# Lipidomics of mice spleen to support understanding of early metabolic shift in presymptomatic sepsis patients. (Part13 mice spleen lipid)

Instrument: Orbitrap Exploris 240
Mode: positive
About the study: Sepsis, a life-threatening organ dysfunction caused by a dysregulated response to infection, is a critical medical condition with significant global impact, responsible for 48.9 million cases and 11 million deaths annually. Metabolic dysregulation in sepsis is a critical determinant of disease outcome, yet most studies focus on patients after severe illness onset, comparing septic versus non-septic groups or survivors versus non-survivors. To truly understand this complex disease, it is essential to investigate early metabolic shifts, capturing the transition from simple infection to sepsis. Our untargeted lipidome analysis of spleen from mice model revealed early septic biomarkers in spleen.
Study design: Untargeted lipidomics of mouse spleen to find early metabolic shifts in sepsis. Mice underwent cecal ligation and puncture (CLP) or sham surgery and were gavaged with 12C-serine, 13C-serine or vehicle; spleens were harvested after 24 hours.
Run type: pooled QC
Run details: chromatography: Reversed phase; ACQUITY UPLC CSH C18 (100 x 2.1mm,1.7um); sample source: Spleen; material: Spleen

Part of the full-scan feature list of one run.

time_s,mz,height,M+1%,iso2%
489,794.601,6.9e5,-,-
490,702.237,9.0e5,-,-
490,705.212,8.2e5,-,-
491,835.605,8.8e5,-,-
491,797.587,7.5e5,-,-
491,893.254,8.8e5,-,-
491,769.548,7.5e5,-,-
491,727.144,6.9e5,-,-
492,745.151,4.1e6,67,-
492,879.243,2.3e6,-,-
492,878.241,2.1e6,-,-
492,866.246,1.8e6,80,69
492,914.290,1.4e6,-,-
492,748.152,1.2e6,-,-
492,745.261,1.0e6,-,-
493,752.607,5.8e6,-,-
493,692.559,2.8e6,49,-
493,775.595,1.3e6,-,-
493,763.196,6.0e5,-,-
493,808.585,5.6e6,-,-
493,717.526,4.6e6,-,-
493,760.577,8.0e5,-,-
493,738.505,7.1e5,-,-
493,1000.271,5.1e5,-,-
494,1224.198,1.7e6,42,-
494,762.202,1.4e6,-,-
494,862.184,9.9e5,-,-
494,746.570,6.6e6,44,-
494,1193.168,1.0e6,92,54
494,1002.268,6.8e5,61,-
494,1001.270,5.6e5,-,-
495,1220.199,2.8e6,95,104
495,718.530,1.3e6,21,-
495,792.551,1.3e6,52,-
495,746.260,7.2e5,-,-
496,1164.137,4.8e6,112,-
496,732.553,7.2e5,-,-
496,806.567,1.3e6,-,-
496,1192.167,6.6e5,-,-
496,1206.183,5.9e5,80,-
497,741.195,6.9e6,73,55
497,745.193,9.1e5,34,-
497,890.235,6.2e5,-,-
497,763.201,4.9e5,-,-
498,797.162,1.1e6,73,-
498,788.556,6.3e5,52,-
498,986.221,1.5e6,93,86
498,807.571,5.7e5,-,-
498,787.480,5.5e5,-,-
498,723.275,5.0e5,57,-
499,805.266,3.9e6,69,32
499,1104.171,3.6e6,107,104
499,781.188,1.0e6,68,59
499,821.278,9.9e5,45,23
499,722.273,6.6e5,-,-
499,1014.249,5.1e5,74,-
499,758.222,4.9e5,-,-
500,804.265,4.8e6,-,-
500,770.509,2.2e6,41,-
500,1160.232,1.3e6,81,87
500,799.161,6.4e5,-,-
500,1132.201,5.6e5,100,99
500,832.295,9.8e5,72,55
500,786.476,7.2e5,-,-
500,646.275,5.4e5,65,-
502,966.282,1.7e6,-,-
502,940.229,1.4e6,92,70
502,792.493,5.4e5,-,-
502,918.152,5.2e5,-,-
502,967.281,1.8e6,-,-
503,968.259,2.6e6,86,85
503,728.266,1.2e6,66,44
503,804.226,9.9e5,69,60
503,916.204,6.5e5,-,-
504,954.243,8.3e5,83,74
504,860.616,8.1e5,60,-
504,917.151,5.4e5,-,-
504,919.152,4.8e5,62,-
504,793.595,1.2e6,-,-
505,943.228,6.0e5,-,-
506,766.537,9.3e5,-,-
507,864.231,9.6e5,80,79
508,836.197,1.8e6,85,66
509,796.585,5.0e6,51,13
510,742.538,5.8e6,48,12
510,814.560,2.4e6,48,16
510,792.553,1.4e6,44,15
510,838.559,1.1e6,41,14
510,703.215,7.2e5,-,-
510,968.317,7.1e5,-,-
510,778.538,7.0e5,48,-
511,702.213,9.1e5,-,-
511,1028.223,5.7e5,98,90
511,704.211,5.5e5,51,-
512,718.575,4.3e6,45,11
514,1044.204,1.4e6,86,88
515,596.169,2.2e6,53,39
516,1062.216,7.5e5,107,-
517,1065.213,4.9e5,53,-
517,822.601,7.9e5,60,-
